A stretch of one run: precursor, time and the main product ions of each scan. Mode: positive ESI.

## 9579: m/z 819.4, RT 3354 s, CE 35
above 70% of base peak:
657.3
10-30%:
673.3; 658.3; 655.4
below 10%:
674.3; 639.4

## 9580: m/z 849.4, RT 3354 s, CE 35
above 70% of base peak:
703.3; 687.3; 673.3; 655.4
30-70%:
685.3
below 10%:
669.4

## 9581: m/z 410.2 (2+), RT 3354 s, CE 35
above 70% of base peak:
673.3; 657.3
30-70%:
658.4; 162.9; 146.9
10-30%:
674.3
below 10%:
329.2

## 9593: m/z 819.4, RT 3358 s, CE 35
above 70% of base peak:
657.3
10-30%:
673.3; 655.4
below 10%:
639.4

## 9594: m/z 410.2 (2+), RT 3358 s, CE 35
above 70% of base peak:
673.3; 657.3
30-70%:
162.9; 147.0

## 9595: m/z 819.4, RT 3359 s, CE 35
above 70% of base peak:
657.3
30-70%:
658.3
10-30%:
673.3; 655.4
below 10%:
674.3; 639.4

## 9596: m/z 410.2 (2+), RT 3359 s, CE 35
above 70% of base peak:
673.3; 657.3
30-70%:
162.9; 146.9
10-30%:
674.3; 658.3
below 10%:
329.2

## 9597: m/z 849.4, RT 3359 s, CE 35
above 70% of base peak:
703.3; 687.3; 673.4; 655.4
30-70%:
704.4; 688.3; 686.6; 685.4; 674.3; 656.4
below 10%:
670.4; 669.4

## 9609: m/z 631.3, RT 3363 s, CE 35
above 70% of base peak:
613.2
30-70%:
587.2
10-30%:
464.2

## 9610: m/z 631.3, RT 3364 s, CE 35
above 70% of base peak:
614.3; 588.2
30-70%:
613.7
10-30%:
587.4; 465.2
below 10%:
464.3

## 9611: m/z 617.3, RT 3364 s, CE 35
above 70% of base peak:
573.3
10-30%:
599.2

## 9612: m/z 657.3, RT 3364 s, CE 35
above 70% of base peak:
511.3; 495.3
30-70%:
493.4; 291.2; 275.1
10-30%:
640.3; 639.3; 437.2; 220.0; 219.1; 204.1
below 10%:
477.3; 454.4; 203.1

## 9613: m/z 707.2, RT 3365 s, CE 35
above 70% of base peak:
688.4; 207.0
30-70%:
689.4; 369.1; 339.1
10-30%:
671.3; 670.2; 663.3; 626.0; 618.7; 608.5; 545.3; 544.3; 351.2

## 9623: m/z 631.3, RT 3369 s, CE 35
above 70% of base peak:
613.2
30-70%:
587.2
10-30%:
464.2

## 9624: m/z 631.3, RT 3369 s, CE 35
above 70% of base peak:
614.2
30-70%:
613.2; 588.2; 587.2
below 10%:
465.2; 464.3

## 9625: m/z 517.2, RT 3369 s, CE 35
above 70% of base peak:
499.3
10-30%:
498.4; 487.0; 482.2; 481.4; 327.4
below 10%:
495.4; 475.6; 468.2; 427.8; 425.4; 407.4; 337.1; 201.2

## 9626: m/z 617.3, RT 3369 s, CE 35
above 70% of base peak:
573.2
10-30%:
599.2

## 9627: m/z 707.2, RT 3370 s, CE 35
above 70% of base peak:
689.3; 688.4; 207.0
30-70%:
583.3; 544.9; 369.2; 339.1
10-30%:
671.1; 670.4; 663.1; 661.2; 652.7; 530.2; 351.2

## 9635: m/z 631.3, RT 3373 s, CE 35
above 70% of base peak:
613.2
30-70%:
587.2
10-30%:
464.2

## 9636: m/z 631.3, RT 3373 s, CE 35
above 70% of base peak:
614.3
30-70%:
588.3
10-30%:
613.4; 587.4; 465.3

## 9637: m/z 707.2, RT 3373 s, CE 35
above 70% of base peak:
207.0
30-70%:
689.4; 688.3; 369.0
10-30%:
671.4; 626.3; 609.9; 598.5; 583.0; 545.2; 544.4; 421.0; 339.0
below 10%:
351.1

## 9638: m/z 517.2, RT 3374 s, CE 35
above 70% of base peak:
499.3
10-30%:
481.5; 355.1
below 10%:
508.4; 497.0; 487.4; 441.0; 437.4; 429.3; 372.6; 307.3; 273.1; 215.2; 188.1

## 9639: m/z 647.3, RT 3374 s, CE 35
above 70% of base peak:
629.2
30-70%:
603.2
10-30%:
524.2; 480.2

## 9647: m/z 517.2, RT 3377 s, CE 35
above 70% of base peak:
499.2
10-30%:
481.4
below 10%:
500.2; 490.3; 486.3; 473.2; 405.4; 395.2; 337.3; 325.2; 293.5; 277.5; 253.2; 251.3

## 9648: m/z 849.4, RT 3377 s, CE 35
above 70% of base peak:
687.3
10-30%:
673.4; 655.4
below 10%:
703.3; 669.4

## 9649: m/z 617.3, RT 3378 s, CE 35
above 70% of base peak:
573.2
10-30%:
599.2

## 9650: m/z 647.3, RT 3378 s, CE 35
above 70% of base peak:
629.2; 603.2
10-30%:
480.2
below 10%:
524.2

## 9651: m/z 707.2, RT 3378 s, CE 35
above 70% of base peak:
690.4; 689.3; 369.1; 207.0
30-70%:
339.3
10-30%:
680.8; 671.8; 662.9; 609.3; 584.1; 544.9; 501.4; 421.4; 207.9

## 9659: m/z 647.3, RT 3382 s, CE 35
above 70% of base peak:
629.1
30-70%:
603.2
10-30%:
480.3
below 10%:
524.1

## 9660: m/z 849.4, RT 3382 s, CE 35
above 70% of base peak:
687.3
10-30%:
673.3; 655.4
below 10%:
703.3; 669.4

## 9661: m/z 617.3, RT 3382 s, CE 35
above 70% of base peak:
574.2
10-30%:
600.4
below 10%:
599.7; 573.3

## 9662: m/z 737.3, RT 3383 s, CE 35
above 70% of base peak:
369.1
10-30%:
719.3; 718.3; 700.2; 351.4; 207.0
below 10%:
714.2; 701.3; 693.3; 682.4; 638.2; 620.3; 574.4; 350.6

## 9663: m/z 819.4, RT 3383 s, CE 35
above 70% of base peak:
657.3
30-70%:
673.4
10-30%:
655.4
below 10%:
639.5

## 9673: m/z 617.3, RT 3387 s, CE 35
above 70% of base peak:
574.4
30-70%:
573.7
10-30%:
600.1

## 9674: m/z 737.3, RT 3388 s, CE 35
above 70% of base peak:
369.1
10-30%:
719.2; 718.3; 693.2; 351.0; 207.0
below 10%:
700.4; 677.4; 575.0

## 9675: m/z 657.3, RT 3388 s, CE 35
above 70% of base peak:
511.4
30-70%:
495.4; 493.4; 291.2; 275.1
10-30%:
640.3; 639.3; 437.3; 220.1; 219.0; 204.1
below 10%:
454.2; 421.3; 203.1

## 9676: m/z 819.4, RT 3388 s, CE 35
above 70% of base peak:
657.3
30-70%:
673.3
10-30%:
655.4
below 10%:
639.4

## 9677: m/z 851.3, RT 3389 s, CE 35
above 70% of base peak:
689.4
10-30%:
688.6
below 10%:
687.6; 674.5; 671.4

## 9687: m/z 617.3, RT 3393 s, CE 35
above 70% of base peak:
574.4
30-70%:
573.7
10-30%:
600.3
below 10%:
599.5

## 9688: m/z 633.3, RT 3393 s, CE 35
above 70% of base peak:
589.1
30-70%:
303.1
10-30%:
615.4; 285.2
below 10%:
614.7; 603.3; 243.1

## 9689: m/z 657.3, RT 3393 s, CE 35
above 70% of base peak:
511.3
30-70%:
495.3; 493.4; 291.2; 275.2
10-30%:
640.5; 639.6; 220.0; 204.1
below 10%:
477.4; 454.3; 437.2; 219.1; 203.1

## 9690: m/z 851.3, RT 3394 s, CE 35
above 70% of base peak:
689.3
10-30%:
688.5
below 10%:
671.2

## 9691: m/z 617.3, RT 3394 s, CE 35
above 70% of base peak:
575.2
10-30%:
601.3; 574.5
below 10%:
600.6; 573.2

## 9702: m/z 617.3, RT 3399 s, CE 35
above 70% of base peak:
573.2
10-30%:
599.1

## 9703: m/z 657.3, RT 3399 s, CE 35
above 70% of base peak:
511.3
30-70%:
495.4; 493.3; 291.1; 275.1
10-30%:
640.3; 639.3; 437.2; 220.1; 204.1
below 10%:
477.4; 421.3; 219.1; 203.1

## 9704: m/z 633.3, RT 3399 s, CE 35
above 70% of base peak:
589.1
30-70%:
303.1
10-30%:
615.1; 603.3; 285.2
below 10%:
287.1; 243.2

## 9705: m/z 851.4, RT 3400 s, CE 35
above 70% of base peak:
689.2
below 10%:
671.4

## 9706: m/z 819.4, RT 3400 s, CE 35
above 70% of base peak:
657.3
30-70%:
673.3
10-30%:
655.4
below 10%:
639.3

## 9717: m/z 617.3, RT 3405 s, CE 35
above 70% of base peak:
573.3
10-30%:
599.2

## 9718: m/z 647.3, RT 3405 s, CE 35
above 70% of base peak:
629.2
30-70%:
603.3
10-30%:
480.4
below 10%:
315.2

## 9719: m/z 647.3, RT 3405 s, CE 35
above 70% of base peak:
630.1
30-70%:
604.2
10-30%:
481.3
below 10%:
603.3

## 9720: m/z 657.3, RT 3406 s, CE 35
above 70% of base peak:
512.3; 511.3; 275.2
30-70%:
640.4; 639.7; 496.4; 495.4; 494.3; 493.3; 291.1; 220.1; 204.0
10-30%:
641.3; 219.4

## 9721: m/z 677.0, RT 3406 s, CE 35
above 70% of base peak:
658.4
30-70%:
659.3; 640.3
10-30%:
645.3; 635.4; 633.3; 623.0; 617.5; 514.3
below 10%:
610.0; 589.9; 561.5; 529.4; 435.3

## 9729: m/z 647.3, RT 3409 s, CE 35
above 70% of base peak:
629.2
30-70%:
603.3
10-30%:
480.2

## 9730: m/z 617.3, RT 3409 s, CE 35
above 70% of base peak:
573.2
10-30%:
599.2

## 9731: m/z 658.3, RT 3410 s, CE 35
above 70% of base peak:
512.3; 511.3; 496.3; 494.4; 493.3; 275.1
30-70%:
640.5; 639.8; 495.3; 292.1; 291.2; 276.2; 220.1; 204.1

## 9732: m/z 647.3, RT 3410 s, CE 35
above 70% of base peak:
630.3
30-70%:
604.3
10-30%:
629.6
below 10%:
603.6; 507.2; 481.4

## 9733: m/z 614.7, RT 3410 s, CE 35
above 70% of base peak:
596.3
30-70%:
597.2; 570.9; 565.4
10-30%:
597.9; 584.9; 583.1; 568.4; 555.7; 533.1; 529.1; 516.4; 507.4; 393.6

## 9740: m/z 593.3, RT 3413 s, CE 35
above 70% of base peak:
575.2
10-30%:
557.3; 273.1
below 10%:
539.2

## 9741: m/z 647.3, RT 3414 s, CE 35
above 70% of base peak:
629.2
30-70%:
603.2
10-30%:
480.3
below 10%:
506.1

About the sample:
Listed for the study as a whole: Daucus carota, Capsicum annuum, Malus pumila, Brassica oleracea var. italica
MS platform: LTQ-FT (Thermo Fisher Scientific)
Run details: organism: Brassica oleracea var. italica; tissue: stalk and floret; isolate: KDRI2022_SE62_KP002
Project: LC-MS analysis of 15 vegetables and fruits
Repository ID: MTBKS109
